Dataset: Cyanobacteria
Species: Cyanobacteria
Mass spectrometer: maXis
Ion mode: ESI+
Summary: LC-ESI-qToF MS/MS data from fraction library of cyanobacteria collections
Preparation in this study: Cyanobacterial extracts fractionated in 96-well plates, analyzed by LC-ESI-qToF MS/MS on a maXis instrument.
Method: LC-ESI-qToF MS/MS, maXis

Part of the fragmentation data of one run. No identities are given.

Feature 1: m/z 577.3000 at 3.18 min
# ++++ (over 60%)
285.1679 / 227.1250
# +++ (25 to 60%)
241.1400 / 417.2094 / 359.1696 / 403.1929 / 315.1424 / 373.1857 / 418.2120 / 286.1736
# ++ (5 to 25%)
575.3153 / 360.1722 / 461.2386 / 271.1504

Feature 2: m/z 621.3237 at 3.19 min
# ++++ (over 60%)
619.3207 / 353.2218 / 403.1979 / 359.1603 / 417.2050 / 444.2323 / 374.1819 / 561.3485
# +++ (25 to 60%)
330.2109 / 448.9427 / 450.2509 / 529.2434 / 467.1635 / 573.2319

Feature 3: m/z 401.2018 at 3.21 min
# ++++ (over 60%)
146.1168
# +++ (25 to 60%)
163.1121 / 285.1307 / 181.1217 / 399.2616 / 147.0766 / 241.1370 / 373.1777 / 201.1651 / 362.2292 / 199.1575 / 139.0716
# ++ (5 to 25%)
227.1256 / 361.7256

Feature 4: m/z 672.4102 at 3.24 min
# ++++ (over 60%)
281.1866 / 356.2550
# +++ (25 to 60%)
144.1011 / 196.1350 / 243.1729 / 197.1389 / 100.1145
# ++ (5 to 25%)
328.1982 / 286.1446 / 182.1163 / 303.1646 / 358.2560 / 528.2867 / 538.7188

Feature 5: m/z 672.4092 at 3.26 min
# ++++ (over 60%)
393.2317 / 281.1849 / 144.1002 / 356.2553 / 539.2047 / 196.1359
# +++ (25 to 60%)
331.1829 / 100.1140 / 197.1393 / 296.2131 / 466.6772 / 150.0905 / 345.1634 / 349.1942

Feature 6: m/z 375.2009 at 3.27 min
# ++++ (over 60%)
373.1986
# +++ (25 to 60%)
273.1837
# ++ (5 to 25%)
156.1100 / 257.1665 / 279.1770 / 287.1507 / 155.0836 / 117.0370 / 163.0815 / 175.1479 / 237.1682 / 220.1228 / 155.1097 / 278.1770

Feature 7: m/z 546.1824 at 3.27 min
# ++++ (over 60%)
150.0919 / 308.1302 / 329.1592 / 241.1407 / 544.2831
# +++ (25 to 60%)
139.0833 / 170.0937 / 544.2340 / 343.1809 / 538.6954 / 183.0939 / 539.2017 / 268.0344 / 430.2704

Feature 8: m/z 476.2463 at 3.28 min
# ++++ (over 60%)
406.2202
# +++ (25 to 60%)
407.2216
# ++ (5 to 25%)
408.2299 / 344.2162 / 474.2171 / 346.1987 / 474.2484 / 290.1771 / 414.2199 / 347.2020 / 444.2698 / 474.3022
# + (up to 5%)
345.2261 / 432.2299

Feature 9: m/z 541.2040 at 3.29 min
# ++++ (over 60%)
538.2140 / 539.2145 / 538.7161
# ++ (5 to 25%)
308.1271 / 150.0911 / 531.2214 / 295.0940 / 500.7107
# + (up to 5%)
531.7208 / 377.1400 / 530.2086 / 318.1076 / 248.0791

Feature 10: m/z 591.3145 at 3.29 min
# ++++ (over 60%)
373.1837 / 329.1574 / 431.2261 / 387.1994
# +++ (25 to 60%)
588.3077 / 285.1658 / 417.2039 / 227.1264 / 241.1433 / 588.2708 / 374.1841 / 271.1545 / 589.2723 / 432.2345

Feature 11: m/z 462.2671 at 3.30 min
# ++++ (over 60%)
460.2639 / 362.2285
# +++ (25 to 60%)
348.2134 / 364.2099 / 346.2009 / 248.1249 / 318.2037 / 264.1561 / 459.2521
# ++ (5 to 25%)
424.2613 / 445.2735 / 444.2707 / 250.1384 / 388.2858

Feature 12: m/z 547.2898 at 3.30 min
# ++++ (over 60%)
387.1986 / 329.1590
# +++ (25 to 60%)
241.1409 / 285.1664 / 227.1223 / 183.0969 / 373.1812 / 150.0917 / 538.1875
# ++ (5 to 25%)
269.0381 / 431.2254 / 537.1962 / 388.1979 / 544.2946

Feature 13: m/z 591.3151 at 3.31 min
# ++++ (over 60%)
431.2269
# +++ (25 to 60%)
373.1836 / 285.1653 / 417.2072 / 329.1575 / 589.3247 / 271.1527 / 183.1008 / 329.1884 / 589.2605 / 232.1739 / 151.1127 / 455.2343 / 189.1555

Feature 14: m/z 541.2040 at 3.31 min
# ++++ (over 60%)
538.2151 / 538.7151 / 539.2144
# ++ (5 to 25%)
150.0896 / 531.2230 / 308.1260 / 414.0899 / 161.1186 / 346.1231 / 532.2119 / 264.1359 / 503.1547 / 151.0799 / 309.1295

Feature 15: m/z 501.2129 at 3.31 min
# ++++ (over 60%)
329.1557 / 387.1953 / 241.1413
# +++ (25 to 60%)
419.2415 / 498.2400 / 485.2636 / 197.1138 / 343.1720 / 381.1740 / 498.3304 / 499.2516 / 285.1296 / 361.2634 / 175.1426

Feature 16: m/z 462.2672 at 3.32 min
# ++++ (over 60%)
460.2641 / 362.2306 / 364.2091 / 459.2559
# +++ (25 to 60%)
264.1573 / 248.1264 / 346.1985 / 348.2135 / 318.2024 / 444.2718 / 424.2598 / 365.2106
# ++ (5 to 25%)
363.2317 / 416.2746

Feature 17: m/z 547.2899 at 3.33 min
# ++++ (over 60%)
431.2249 / 373.1819 / 227.1252
# +++ (25 to 60%)
241.1390 / 197.1144 / 285.1666 / 545.3007 / 387.2016 / 329.1588 / 291.1575 / 388.2002 / 502.2848 / 544.2839
# ++ (5 to 25%)
182.1542

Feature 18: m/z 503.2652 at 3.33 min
# ++++ (over 60%)
241.1429 / 329.1581 / 387.2004
# +++ (25 to 60%)
343.1746 / 500.2661 / 286.1282 / 388.2007
# ++ (5 to 25%)
330.1621 / 344.2278 / 419.2411 / 343.2148 / 501.2261 / 242.1421 / 344.1749

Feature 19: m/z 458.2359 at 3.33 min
# ++++ (over 60%)
360.1790
# +++ (25 to 60%)
346.1951 / 348.2176 / 362.2293 / 424.2601 / 216.1488 / 304.1524
# ++ (5 to 25%)
364.2140 / 137.0957 / 361.1801 / 331.1901 / 248.1233 / 455.1263 / 252.1919

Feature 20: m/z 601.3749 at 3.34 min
# ++++ (over 60%)
540.3431
# +++ (25 to 60%)
541.3460 / 210.1482 / 204.1028 / 271.2008 / 300.1608 / 182.1541
# ++ (5 to 25%)
158.1177 / 542.3467 / 114.1275 / 168.1016 / 140.1074 / 183.1560 / 291.1552

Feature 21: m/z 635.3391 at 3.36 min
# ++++ (over 60%)
417.2107 / 285.1696 / 387.2315
# +++ (25 to 60%)
461.2278 / 403.1949 / 329.1929 / 241.1366 / 431.2186 / 212.1233 / 347.2056 / 177.1343 / 462.3110 / 376.2519 / 343.2071

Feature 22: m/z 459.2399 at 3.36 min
# ++++ (over 60%)
348.2154 / 364.2072 / 248.1265 / 362.2295 / 444.2766
# +++ (25 to 60%)
197.1140 / 457.2367 / 318.2035 / 320.2214 / 250.1410 / 416.2757 / 346.1965 / 290.1737 / 343.1754

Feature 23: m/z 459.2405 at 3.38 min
# ++++ (over 60%)
362.2334 / 248.1274
# +++ (25 to 60%)
364.2084 / 348.2151 / 285.1331 / 444.2739 / 320.2176 / 416.2791 / 343.1702 / 318.2073 / 250.1413 / 223.1659 / 361.1857 / 456.1908

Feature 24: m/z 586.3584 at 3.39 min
# ++++ (over 60%)
291.1550
# ++ (5 to 25%)
570.8197 / 168.1057 / 468.2192 / 584.7880 / 140.1114 / 150.0919 / 373.1776 / 571.3171 / 497.2843 / 436.2383 / 327.2273 / 569.2480 / 388.1613

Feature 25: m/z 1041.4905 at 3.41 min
# ++++ (over 60%)
444.2710
# +++ (25 to 60%)
215.1191 / 1020.4596 / 420.1876 / 243.1194 / 462.2876 / 1021.4475 / 445.2712 / 618.3214 / 522.2569 / 1023.5369 / 191.0656 / 538.3243 / 1023.4863

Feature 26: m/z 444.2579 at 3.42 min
# ++++ (over 60%)
346.1995
# ++ (5 to 25%)
290.1736 / 347.2021 / 291.1764

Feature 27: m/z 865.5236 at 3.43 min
# ++++ (over 60%)
444.2728
# ++ (5 to 25%)
445.2761 / 346.1986 / 446.2774
# + (up to 5%)
347.2017

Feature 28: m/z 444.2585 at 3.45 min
# ++++ (over 60%)
346.2002
# ++ (5 to 25%)
290.1732 / 347.2020

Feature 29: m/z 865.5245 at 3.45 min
# ++++ (over 60%)
444.2736
# +++ (25 to 60%)
445.2766
# ++ (5 to 25%)
346.1993
# + (up to 5%)
446.2806

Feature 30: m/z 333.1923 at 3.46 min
# ++++ (over 60%)
331.1874
# ++ (5 to 25%)
227.1525 / 267.2075 / 229.1576 / 317.2143 / 221.1561 / 281.0657 / 313.1741 / 236.1820 / 271.2502 / 284.0766 / 331.1544 / 141.0666 / 200.1839
